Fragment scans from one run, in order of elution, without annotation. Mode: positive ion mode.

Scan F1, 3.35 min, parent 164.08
106.0371:100 164.0786:57 140.9819:45 105.0338:42 139.9820:16 117.9663:11 116.9664:7 146.0682:2

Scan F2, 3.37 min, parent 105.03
105.0338:100 103.0546:2

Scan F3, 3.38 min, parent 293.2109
107.0858:100 127.1118:94 125.0962:72 123.0805:71 189.1274:71 105.0701:55 175.1480:54 275.2003:53 193.1586:53 149.0961:45 155.1067:44 151.1116:42 293.2103:38 133.1012:38 147.1166:35 251.1063:34 135.1167:32 119.0857:29 137.0961:28 163.1113:28 145.1013:27 165.1274:27 135.0804:26 109.1014:26 121.1014:24 159.1172:23 257.1903:20 131.0855:17

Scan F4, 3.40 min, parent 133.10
133.1011:100 105.0702:87 131.0856:5

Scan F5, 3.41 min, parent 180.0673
105.0338:100 133.0171:21 151.0275:8 115.0068:6 106.0373:5 173.0484:4 174.9846:3

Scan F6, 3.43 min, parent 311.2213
125.0962:100 211.0752:30 107.0858:19 127.1118:18 155.1064:13 193.1586:13 109.1014:13 189.1271:12 275.1997:11 175.1480:11 165.1273:11 123.0804:11 133.1014:10 149.0962:9 105.0702:9 293.2110:9 151.1116:9 181.1221:8 121.1015:8 147.1167:8 119.0856:8 127.0755:8 163.1115:8 137.0958:6 169.1222:5 149.0596:5 111.0808:5 207.1379:5

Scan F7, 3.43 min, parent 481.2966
133.0859:100 137.0598:29 180.1012:25 365.1531:22 163.0747:21 177.1120:21 365.1961:20 405.1892:20 125.0957:20 307.1475:18 123.0414:17 223.7585:17 207.9490:16 295.1514:16 137.0454:15

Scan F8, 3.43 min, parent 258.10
105.0338:100 197.0120:83 215.0224:30 191.0587:25 179.0013:18 209.0691:11 163.0754:8 249.1014:7 237.0433:7 258.1012:6 133.0168:5 106.0370:3 185.0542:2 194.0585:2

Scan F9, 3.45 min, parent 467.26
467.2588:100 251.1250:45 351.1798:11 449.2503:10 265.1398:7 325.1617:7 293.1343:7 309.1667:6 207.0982:3 195.0992:3 307.1517:3 121.0649:3 225.1100:3 123.0413:3 165.0883:3 123.0804:3 367.2086:2 409.2157:2 209.1147:2 161.8226:2 153.0910:2 133.0861:2 267.1209:2 123.1165:2 109.0645:2 233.1138:2 295.1517:2 333.2072:2

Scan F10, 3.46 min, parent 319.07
261.0233:100 220.9920:18 243.0127:16 105.0337:11 319.0672:3 275.0389:3 301.0545:3 202.9810:3

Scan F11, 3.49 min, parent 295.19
209.1169:100 121.1015:38 107.0860:35 133.1012:32 191.1063:32 295.1880:31 277.2157:30 135.1170:28 125.0959:27 149.1325:26 119.0854:26 125.0600:25 109.1010:25 151.1116:22 123.0803:22 127.1118:21 147.1169:21 105.0705:21 145.1012:21 163.1117:20 109.0650:19 121.0648:17 277.1796:16 137.0961:16 259.1692:16 111.0806:16 181.1222:15 179.1059:14

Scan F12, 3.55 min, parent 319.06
261.0233:100 220.9920:22 243.0126:18 275.0386:15 105.0337:12 301.0543:10 202.9804:3

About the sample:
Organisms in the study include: Homo sapiens, Felis catus
Mass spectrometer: qExactive
Extract: 70% methanol swab extract
Method: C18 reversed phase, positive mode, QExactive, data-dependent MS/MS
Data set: Fermentation Festival Samples GNPS
